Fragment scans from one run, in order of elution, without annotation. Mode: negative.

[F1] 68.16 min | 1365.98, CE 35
```
Masse 1292.21, Int. 100
Masse 1337.51, Int. 73
Masse 1341.40, Int. 53
```

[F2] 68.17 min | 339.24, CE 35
```
Masse 182.93, Int. 22
Masse 184.09, Int. 5
Masse 197.00, Int. 2
Masse 224.98, Int. 2
Masse 270.97, Int. 4
Masse 275.35, Int. 3
Masse 293.27, Int. 2
Masse 294.33, Int. 3
Masse 295.14, Int. 6
Masse 298.25, Int. 2
Masse 303.24, Int. 5
Masse 321.22, Int. 100
Masse 322.12, Int. 9
Masse 323.18, Int. 20
```

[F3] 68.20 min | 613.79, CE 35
```
Masse 392.68, Int. 42
Masse 411.34, Int. 43
Masse 430.35, Int. 43
Masse 464.27, Int. 58
Masse 516.20, Int. 32
Masse 516.95, Int. 86
Masse 538.19, Int. 41
Masse 542.47, Int. 31
Masse 556.18, Int. 75
Masse 567.18, Int. 38
Masse 567.80, Int. 42
Masse 569.64, Int. 46
Masse 577.21, Int. 40
Masse 583.19, Int. 100
```

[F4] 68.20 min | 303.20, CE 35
```
Masse 223.30, Int. 2
Masse 243.21, Int. 2
Masse 257.16, Int. 1
Masse 258.76, Int. 2
Masse 267.32, Int. 1
Masse 285.24, Int. 100
Masse 287.18, Int. 5
Masse 303.00, Int. 1
```

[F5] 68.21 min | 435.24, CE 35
```
Masse 153.05, Int. 21
Masse 248.85, Int. 13
Masse 279.36, Int. 18
Masse 284.98, Int. 21
Masse 287.99, Int. 19
Masse 305.26, Int. 16
Masse 339.38, Int. 22
Masse 371.12, Int. 25
Masse 387.17, Int. 20
Masse 389.11, Int. 77
Masse 390.86, Int. 32
Masse 400.22, Int. 19
Masse 417.09, Int. 100
Masse 418.07, Int. 28
```

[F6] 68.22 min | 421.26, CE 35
```
Masse 152.97, Int. 10
Masse 158.75, Int. 19
Masse 325.22, Int. 17
Masse 339.27, Int. 9
Masse 353.14, Int. 10
Masse 357.30, Int. 100
Masse 361.14, Int. 12
Masse 374.31, Int. 11
Masse 375.12, Int. 56
Masse 375.78, Int. 10
Masse 385.42, Int. 22
Masse 391.60, Int. 11
Masse 403.15, Int. 96
Masse 404.11, Int. 15
```

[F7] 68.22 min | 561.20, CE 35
```
Masse 287.30, Int. 32
Masse 386.77, Int. 13
Masse 411.29, Int. 13
Masse 413.34, Int. 23
Masse 442.56, Int. 20
Masse 469.11, Int. 13
Masse 471.11, Int. 14
Masse 494.23, Int. 35
Masse 501.44, Int. 14
Masse 509.74, Int. 26
Masse 515.16, Int. 100
Masse 517.11, Int. 20
Masse 542.97, Int. 36
Masse 556.98, Int. 27
```

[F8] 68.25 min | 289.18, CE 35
```
Masse 271.22, Int. 100
Masse 273.32, Int. 2
```

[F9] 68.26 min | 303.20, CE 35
```
Masse 241.15, Int. 1
Masse 285.28, Int. 100
Masse 286.22, Int. 1
Masse 287.29, Int. 2
```

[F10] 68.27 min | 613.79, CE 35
```
Masse 414.88, Int. 48
Masse 425.32, Int. 45
Masse 477.33, Int. 53
Masse 487.16, Int. 48
Masse 517.81, Int. 64
Masse 541.34, Int. 67
Masse 553.88, Int. 45
Masse 567.14, Int. 70
Masse 568.65, Int. 100
Masse 583.64, Int. 41
Masse 595.25, Int. 87
Masse 596.24, Int. 47
Masse 598.27, Int. 45
Masse 599.19, Int. 60
```

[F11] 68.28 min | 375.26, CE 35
```
Masse 285.34, Int. 6
Masse 290.99, Int. 5
Masse 293.26, Int. 5
Masse 297.17, Int. 6
Masse 329.11, Int. 5
Masse 330.72, Int. 10
Masse 338.30, Int. 4
Masse 339.23, Int. 31
Masse 339.88, Int. 5
Masse 341.31, Int. 24
Masse 343.55, Int. 20
Masse 347.88, Int. 6
Masse 357.22, Int. 100
Masse 359.08, Int. 11
```

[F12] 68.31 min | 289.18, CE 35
```
Masse 271.21, Int. 100
Masse 273.17, Int. 3
```

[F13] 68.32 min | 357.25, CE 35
```
Masse 201.32, Int. 3
Masse 257.22, Int. 5
Masse 285.30, Int. 3
Masse 295.26, Int. 2
Masse 297.31, Int. 6
Masse 299.19, Int. 4
Masse 311.08, Int. 8
Masse 313.17, Int. 5
Masse 315.08, Int. 2
Masse 321.26, Int. 5
Masse 323.36, Int. 7
Masse 325.47, Int. 5
Masse 339.31, Int. 100
Masse 341.12, Int. 15
```

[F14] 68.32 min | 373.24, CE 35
```
Masse 269.27, Int. 3
Masse 279.41, Int. 3
Masse 283.38, Int. 4
Masse 311.00, Int. 3
Masse 312.95, Int. 8
Masse 315.10, Int. 5
Masse 327.17, Int. 20
Masse 329.10, Int. 7
Masse 331.11, Int. 4
Masse 337.27, Int. 31
Masse 339.37, Int. 5
Masse 355.33, Int. 100
Masse 356.30, Int. 3
Masse 357.14, Int. 16
```

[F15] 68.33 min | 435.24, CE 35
```
Masse 339.19, Int. 39
Masse 347.15, Int. 17
Masse 371.49, Int. 19
Masse 375.05, Int. 19
Masse 376.36, Int. 16
Masse 388.86, Int. 100
Masse 389.79, Int. 14
Masse 390.73, Int. 19
Masse 392.04, Int. 17
Masse 398.55, Int. 18
Masse 400.26, Int. 36
Masse 417.01, Int. 15
Masse 419.41, Int. 38
Masse 425.90, Int. 13
```

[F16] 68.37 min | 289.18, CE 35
```
Masse 271.19, Int. 100
Masse 273.27, Int. 3
```

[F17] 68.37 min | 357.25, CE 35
```
Masse 231.04, Int. 2
Masse 243.02, Int. 2
Masse 263.24, Int. 3
Masse 267.12, Int. 2
Masse 285.27, Int. 2
Masse 293.36, Int. 2
Masse 299.29, Int. 3
Masse 311.16, Int. 7
Masse 312.76, Int. 6
Masse 323.37, Int. 11
Masse 325.22, Int. 2
Masse 339.24, Int. 100
Masse 341.15, Int. 12
Masse 342.00, Int. 3
```

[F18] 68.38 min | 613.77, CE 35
```
Masse 393.12, Int. 21
Masse 498.02, Int. 21
Masse 513.28, Int. 25
Masse 516.42, Int. 24
Masse 517.20, Int. 34
Masse 525.66, Int. 28
Masse 546.08, Int. 44
Masse 567.34, Int. 100
Masse 568.26, Int. 18
Masse 571.96, Int. 17
Masse 583.67, Int. 15
Masse 590.31, Int. 14
Masse 595.24, Int. 23
Masse 614.05, Int. 23
```

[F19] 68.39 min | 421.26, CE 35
```
Masse 215.31, Int. 11
Masse 273.16, Int. 14
Masse 325.57, Int. 35
Masse 332.94, Int. 17
Masse 339.21, Int. 14
Masse 351.29, Int. 17
Masse 357.36, Int. 100
Masse 374.99, Int. 62
Masse 375.64, Int. 20
Masse 377.23, Int. 15
Masse 383.43, Int. 12
Masse 385.20, Int. 30
Masse 403.14, Int. 97
Masse 405.08, Int. 22
```

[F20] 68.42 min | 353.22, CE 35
```
Masse 168.99, Int. 3
Masse 239.17, Int. 2
Masse 259.24, Int. 11
Masse 262.90, Int. 3
Masse 277.31, Int. 2
Masse 283.15, Int. 2
Masse 295.26, Int. 2
Masse 297.53, Int. 2
Masse 307.92, Int. 4
Masse 309.21, Int. 4
Masse 317.18, Int. 7
Masse 335.23, Int. 100
Masse 336.18, Int. 6
Masse 337.18, Int. 10
```

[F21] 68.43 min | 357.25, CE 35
```
Masse 229.02, Int. 2
Masse 269.23, Int. 2
Masse 271.40, Int. 2
Masse 273.31, Int. 4
Masse 285.26, Int. 3
Masse 297.64, Int. 4
Masse 299.27, Int. 7
Masse 311.07, Int. 6
Masse 313.07, Int. 7
Masse 321.50, Int. 3
Masse 322.33, Int. 2
Masse 323.41, Int. 14
Masse 339.36, Int. 100
Masse 341.23, Int. 11
```

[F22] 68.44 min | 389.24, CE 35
```
Masse 162.53, Int. 10
Masse 261.15, Int. 19
Masse 275.32, Int. 11
Masse 288.63, Int. 11
Masse 295.24, Int. 12
Masse 321.34, Int. 18
Masse 327.43, Int. 10
Masse 343.17, Int. 38
Masse 353.35, Int. 33
Masse 359.52, Int. 15
Masse 360.96, Int. 14
Masse 371.35, Int. 100
Masse 372.34, Int. 14
Masse 373.30, Int. 15
```

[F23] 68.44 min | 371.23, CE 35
```
Masse 228.99, Int. 4
Masse 241.21, Int. 4
Masse 257.55, Int. 2
Masse 258.95, Int. 2
Masse 287.32, Int. 2
Masse 309.34, Int. 4
Masse 311.35, Int. 4
Masse 325.18, Int. 3
Masse 327.22, Int. 10
Masse 335.23, Int. 12
Masse 337.24, Int. 4
Masse 339.12, Int. 4
Masse 353.23, Int. 100
Masse 355.37, Int. 8
```

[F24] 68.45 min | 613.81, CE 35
```
Masse 442.93, Int. 26
Masse 465.97, Int. 26
Masse 506.22, Int. 26
Masse 518.26, Int. 49
Masse 541.09, Int. 26
Masse 549.82, Int. 96
Masse 567.78, Int. 87
Masse 570.18, Int. 32
Masse 578.10, Int. 44
Masse 587.27, Int. 42
Masse 589.97, Int. 25
Masse 595.44, Int. 100
Masse 596.24, Int. 33
Masse 606.77, Int. 50
```

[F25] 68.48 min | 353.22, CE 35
```
Masse 171.03, Int. 1
Masse 225.25, Int. 2
Masse 253.07, Int. 1
Masse 257.19, Int. 1
Masse 259.32, Int. 10
Masse 265.04, Int. 1
Masse 285.36, Int. 2
Masse 307.13, Int. 3
Masse 309.04, Int. 7
Masse 311.25, Int. 2
Masse 317.20, Int. 6
Masse 335.29, Int. 100
Masse 336.19, Int. 2
Masse 337.35, Int. 15
```

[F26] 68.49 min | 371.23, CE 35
```
Masse 229.12, Int. 4
Masse 233.21, Int. 3
Masse 277.34, Int. 4
Masse 293.20, Int. 3
Masse 297.14, Int. 4
Masse 311.27, Int. 5
Masse 317.39, Int. 3
Masse 325.14, Int. 6
Masse 327.11, Int. 3
Masse 329.09, Int. 3
Masse 335.45, Int. 13
Masse 339.48, Int. 4
Masse 353.29, Int. 100
Masse 355.52, Int. 4
```

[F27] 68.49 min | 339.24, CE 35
```
Masse 183.01, Int. 32
Masse 184.26, Int. 3
Masse 215.47, Int. 4
Masse 225.08, Int. 5
Masse 239.23, Int. 6
Masse 240.13, Int. 3
Masse 267.31, Int. 2
Masse 281.23, Int. 4
Masse 283.35, Int. 3
Masse 290.92, Int. 2
Masse 293.83, Int. 3
Masse 295.25, Int. 10
Masse 321.34, Int. 100
Masse 323.38, Int. 17
```

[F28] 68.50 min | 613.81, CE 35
```
Masse 208.82, Int. 53
Masse 347.13, Int. 21
Masse 385.26, Int. 41
Masse 437.22, Int. 29
Masse 483.30, Int. 28
Masse 517.00, Int. 51
Masse 537.81, Int. 38
Masse 552.06, Int. 71
Masse 567.54, Int. 93
Masse 577.16, Int. 20
Masse 595.56, Int. 91
Masse 596.48, Int. 21
Masse 598.83, Int. 46
Masse 599.70, Int. 100
```

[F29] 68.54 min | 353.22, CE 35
```
Masse 183.14, Int. 2
Masse 227.42, Int. 2
Masse 237.21, Int. 2
Masse 241.32, Int. 5
Masse 259.42, Int. 9
Masse 269.25, Int. 2
Masse 283.45, Int. 3
Masse 307.09, Int. 2
Masse 309.12, Int. 2
Masse 310.17, Int. 3
Masse 321.60, Int. 5
Masse 333.05, Int. 3
Masse 335.26, Int. 100
Masse 337.24, Int. 12
```

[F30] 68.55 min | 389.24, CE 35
```
Masse 156.86, Int. 9
Masse 233.07, Int. 9
Masse 299.22, Int. 11
Masse 303.37, Int. 15
Masse 343.15, Int. 10
Masse 345.20, Int. 18
Masse 347.20, Int. 10
Masse 353.25, Int. 9
Masse 360.97, Int. 8
Masse 371.03, Int. 100
Masse 372.25, Int. 19
Masse 373.37, Int. 14
Masse 374.33, Int. 7
Masse 380.50, Int. 7
```

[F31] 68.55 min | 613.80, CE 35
```
Masse 213.30, Int. 34
Masse 274.97, Int. 36
Masse 310.23, Int. 24
Masse 311.86, Int. 41
Masse 325.39, Int. 34
Masse 479.08, Int. 38
Masse 515.33, Int. 71
Masse 524.40, Int. 50
Masse 545.13, Int. 43
Masse 559.28, Int. 23
Masse 567.30, Int. 40
Masse 594.94, Int. 79
Masse 595.78, Int. 100
Masse 598.95, Int. 24
```

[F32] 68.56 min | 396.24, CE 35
```
Masse 182.20, Int. 8
Masse 222.38, Int. 2
Masse 262.36, Int. 1
Masse 281.44, Int. 1
Masse 324.32, Int. 1
Masse 336.29, Int. 100
Masse 350.36, Int. 5
Masse 351.14, Int. 1
Masse 352.02, Int. 8
Masse 359.96, Int. 1
Masse 378.47, Int. 4
```

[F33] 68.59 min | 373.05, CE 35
```
Masse 229.12, Int. 1
Masse 259.14, Int. 1
Masse 304.75, Int. 1
Masse 327.38, Int. 2
Masse 329.17, Int. 1
Masse 334.26, Int. 1
Masse 336.65, Int. 1
Masse 337.30, Int. 2
Masse 354.57, Int. 11
Masse 355.34, Int. 16
Masse 357.09, Int. 100
Masse 357.69, Int. 1
```

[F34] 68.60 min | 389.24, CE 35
```
Masse 207.55, Int. 8
Masse 231.05, Int. 10
Masse 233.16, Int. 8
Masse 261.11, Int. 19
Masse 275.37, Int. 12
Masse 293.05, Int. 12
Masse 301.33, Int. 11
Masse 343.20, Int. 41
Masse 345.09, Int. 16
Masse 346.03, Int. 12
Masse 353.15, Int. 22
Masse 355.38, Int. 9
Masse 371.20, Int. 100
Masse 383.03, Int. 9
```

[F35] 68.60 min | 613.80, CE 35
```
Masse 244.04, Int. 18
Masse 413.29, Int. 24
Masse 426.46, Int. 15
Masse 465.56, Int. 13
Masse 469.59, Int. 16
Masse 475.40, Int. 14
Masse 523.04, Int. 15
Masse 551.98, Int. 17
Masse 558.79, Int. 16
Masse 567.15, Int. 39
Masse 577.79, Int. 35
Masse 585.40, Int. 13
Masse 595.18, Int. 100
Masse 595.92, Int. 16
```

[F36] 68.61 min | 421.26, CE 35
```
Masse 144.91, Int. 17
Masse 243.56, Int. 44
Masse 292.82, Int. 26
Masse 325.13, Int. 33
Masse 331.01, Int. 25
Masse 339.21, Int. 30
Masse 357.40, Int. 55
Masse 375.11, Int. 44
Masse 376.90, Int. 100
Masse 385.41, Int. 19
Masse 389.19, Int. 15
Masse 403.39, Int. 63
Masse 404.82, Int. 27
Masse 412.95, Int. 22
```

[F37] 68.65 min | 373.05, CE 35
```
Masse 305.19, Int. 1
Masse 327.24, Int. 3
Masse 329.28, Int. 1
Masse 336.23, Int. 1
Masse 337.24, Int. 2
Masse 341.33, Int. 1
Masse 354.34, Int. 7
Masse 355.29, Int. 12
Masse 357.07, Int. 100
```

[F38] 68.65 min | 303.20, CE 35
```
Masse 223.09, Int. 1
Masse 257.21, Int. 2
Masse 259.13, Int. 1
Masse 283.24, Int. 2
Masse 285.20, Int. 100
Masse 287.11, Int. 4
```

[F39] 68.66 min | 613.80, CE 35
```
Masse 294.93, Int. 24
Masse 317.00, Int. 20
Masse 404.31, Int. 21
Masse 411.08, Int. 40
Masse 484.88, Int. 49
Masse 532.12, Int. 26
Masse 541.86, Int. 19
Masse 568.99, Int. 26
Masse 569.83, Int. 28
Masse 578.30, Int. 41
Masse 595.38, Int. 100
Masse 596.28, Int. 26
Masse 601.70, Int. 27
Masse 604.81, Int. 39
```

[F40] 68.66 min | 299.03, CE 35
```
Masse 139.10, Int. 1
Masse 185.04, Int. 1
Masse 208.81, Int. 2
Masse 237.15, Int. 4
Masse 239.33, Int. 3
Masse 253.16, Int. 2
Masse 254.29, Int. 3
Masse 255.18, Int. 6
Masse 263.15, Int. 2
Masse 270.88, Int. 2
Masse 280.18, Int. 3
Masse 281.15, Int. 17
Masse 283.03, Int. 100
Masse 284.15, Int. 5
```

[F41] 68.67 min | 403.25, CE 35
```
Masse 137.12, Int. 19
Masse 158.86, Int. 11
Masse 219.00, Int. 10
Masse 233.28, Int. 12
Masse 247.17, Int. 18
Masse 275.24, Int. 12
Masse 283.15, Int. 11
Masse 289.14, Int. 28
Masse 323.29, Int. 13
Masse 339.34, Int. 29
Masse 357.22, Int. 100
Masse 358.00, Int. 15
Masse 360.13, Int. 12
Masse 385.18, Int. 98
```

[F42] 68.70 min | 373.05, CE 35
```
Masse 230.02, Int. 1
Masse 241.21, Int. 1
Masse 269.38, Int. 1
Masse 313.06, Int. 2
Masse 327.32, Int. 4
Masse 329.21, Int. 2
Masse 337.06, Int. 6
Masse 354.33, Int. 10
Masse 355.30, Int. 19
Masse 357.06, Int. 100
```

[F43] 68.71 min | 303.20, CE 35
```
Masse 193.06, Int. 1
Masse 223.20, Int. 3
Masse 258.95, Int. 2
Masse 275.01, Int. 1
Masse 285.19, Int. 100
Masse 287.21, Int. 4
```

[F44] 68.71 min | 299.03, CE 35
```
Masse 209.10, Int. 3
Masse 221.32, Int. 2
Masse 237.23, Int. 6
Masse 241.05, Int. 1
Masse 253.25, Int. 3
Masse 255.21, Int. 7
Masse 263.19, Int. 3
Masse 280.25, Int. 2
Masse 281.24, Int. 17
Masse 283.12, Int. 100
```

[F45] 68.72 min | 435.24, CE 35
```
Masse 287.23, Int. 63
Masse 335.44, Int. 27
Masse 337.20, Int. 37
Masse 343.56, Int. 12
Masse 353.18, Int. 30
Masse 366.82, Int. 14
Masse 371.17, Int. 71
Masse 373.31, Int. 18
Masse 389.04, Int. 100
Masse 391.47, Int. 32
Masse 399.14, Int. 39
Masse 400.29, Int. 46
Masse 402.39, Int. 15
Masse 417.20, Int. 50
```

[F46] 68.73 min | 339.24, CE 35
```
Masse 183.05, Int. 22
Masse 184.00, Int. 3
Masse 201.38, Int. 3
Masse 267.23, Int. 2
Masse 271.29, Int. 2
Masse 275.49, Int. 2
Masse 281.16, Int. 2
Masse 295.11, Int. 9
Masse 297.45, Int. 3
Masse 303.37, Int. 5
Masse 321.31, Int. 100
Masse 322.17, Int. 4
Masse 323.18, Int. 8
Masse 339.51, Int. 3
```

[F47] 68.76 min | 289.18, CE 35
```
Masse 271.25, Int. 100
Masse 273.24, Int. 3
```

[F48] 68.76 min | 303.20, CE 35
```
Masse 259.27, Int. 1
Masse 285.23, Int. 100
Masse 287.16, Int. 6
```

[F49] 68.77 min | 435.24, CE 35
```
Masse 225.64, Int. 14
Masse 276.99, Int. 23
Masse 277.60, Int. 24
Masse 335.19, Int. 20
Masse 371.50, Int. 36
Masse 377.22, Int. 28
Masse 389.15, Int. 55
Masse 391.40, Int. 18
Masse 396.99, Int. 22
Masse 399.44, Int. 30
Masse 400.37, Int. 18
Masse 417.15, Int. 100
Masse 418.33, Int. 20
Masse 419.25, Int. 46
```

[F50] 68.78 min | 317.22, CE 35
```
Masse 177.05, Int. 2
Masse 219.78, Int. 1
Masse 221.10, Int. 1
Masse 243.30, Int. 2
Masse 249.04, Int. 2
Masse 255.23, Int. 3
Masse 261.37, Int. 2
Masse 270.89, Int. 4
Masse 273.36, Int. 4
Masse 283.29, Int. 2
Masse 299.24, Int. 100
Masse 300.13, Int. 2
Masse 301.33, Int. 2
```

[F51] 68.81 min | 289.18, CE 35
```
Masse 271.22, Int. 100
Masse 273.22, Int. 3
```

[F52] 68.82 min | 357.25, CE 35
```
Masse 183.13, Int. 2
Masse 231.35, Int. 1
Masse 276.90, Int. 2
Masse 287.41, Int. 2
Masse 295.31, Int. 2
Masse 297.18, Int. 3
Masse 299.01, Int. 4
Masse 310.99, Int. 10
Masse 313.29, Int. 8
Masse 321.21, Int. 4
Masse 323.29, Int. 7
Masse 331.86, Int. 1
Masse 339.28, Int. 100
Masse 341.17, Int. 22
```

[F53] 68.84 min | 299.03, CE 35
```
Masse 225.25, Int. 2
Masse 236.25, Int. 3
Masse 237.14, Int. 6
Masse 239.20, Int. 4
Masse 240.12, Int. 3
Masse 253.20, Int. 7
Masse 254.67, Int. 5
Masse 255.31, Int. 18
Masse 261.93, Int. 2
Masse 271.60, Int. 2
Masse 280.21, Int. 6
Masse 281.31, Int. 39
Masse 282.99, Int. 100
Masse 283.97, Int. 4
```

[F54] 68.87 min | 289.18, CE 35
```
Masse 271.29, Int. 100
Masse 273.25, Int. 4
```

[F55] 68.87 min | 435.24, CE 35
```
Masse 284.86, Int. 34
Masse 305.06, Int. 36
Masse 334.88, Int. 33
Masse 339.24, Int. 23
Masse 353.42, Int. 94
Masse 355.36, Int. 29
Masse 371.33, Int. 47
Masse 389.33, Int. 42
Masse 391.22, Int. 58
Masse 392.18, Int. 50
Masse 408.21, Int. 39
Masse 412.89, Int. 36
Masse 416.76, Int. 100
Masse 417.36, Int. 70
```

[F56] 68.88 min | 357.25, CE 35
```
Masse 199.98, Int. 2
Masse 201.08, Int. 3
Masse 229.09, Int. 3
Masse 269.25, Int. 3
Masse 283.58, Int. 2
Masse 285.39, Int. 5
Masse 295.30, Int. 4
Masse 297.35, Int. 2
Masse 311.32, Int. 6
Masse 313.22, Int. 7
Masse 323.43, Int. 11
Masse 339.31, Int. 100
Masse 340.65, Int. 4
Masse 341.37, Int. 15
```

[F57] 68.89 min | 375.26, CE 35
```
Masse 307.01, Int. 14
Masse 312.24, Int. 5
Masse 329.27, Int. 8
Masse 331.08, Int. 18
Masse 339.17, Int. 7
Masse 341.38, Int. 8
Masse 345.57, Int. 7
Masse 355.17, Int. 5
Masse 356.71, Int. 37
Masse 357.34, Int. 100
Masse 358.18, Int. 10
Masse 359.13, Int. 63
Masse 359.75, Int. 4
Masse 366.19, Int. 5
```

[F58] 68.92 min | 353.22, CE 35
```
Masse 182.90, Int. 2
Masse 184.08, Int. 2
Masse 225.21, Int. 2
Masse 241.30, Int. 4
Masse 259.32, Int. 5
Masse 295.34, Int. 3
Masse 297.19, Int. 2
Masse 307.25, Int. 3
Masse 309.12, Int. 6
Masse 312.94, Int. 2
Masse 317.40, Int. 4
Masse 333.14, Int. 2
Masse 335.26, Int. 100
Masse 337.25, Int. 12
```

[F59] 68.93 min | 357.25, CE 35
```
Masse 215.07, Int. 2
Masse 245.05, Int. 2
Masse 257.25, Int. 2
Masse 297.41, Int. 4
Masse 299.32, Int. 3
Masse 300.99, Int. 1
Masse 311.15, Int. 7
Masse 313.26, Int. 4
Masse 315.44, Int. 2
Masse 321.25, Int. 3
Masse 323.32, Int. 3
Masse 339.27, Int. 100
Masse 340.56, Int. 5
Masse 341.40, Int. 21
```

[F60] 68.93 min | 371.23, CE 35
```
Masse 217.05, Int. 2
Masse 221.40, Int. 1
Masse 231.05, Int. 2
Masse 245.32, Int. 1
Masse 253.50, Int. 1
Masse 271.26, Int. 2
Masse 283.42, Int. 1
Masse 311.35, Int. 3
Masse 325.20, Int. 8
Masse 327.47, Int. 5
Masse 335.42, Int. 6
Masse 337.08, Int. 3
Masse 353.31, Int. 100
Masse 355.23, Int. 4
```

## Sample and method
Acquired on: LTQ-FT (Thermo Fisher Scientific)
Sample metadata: blank injection
Title: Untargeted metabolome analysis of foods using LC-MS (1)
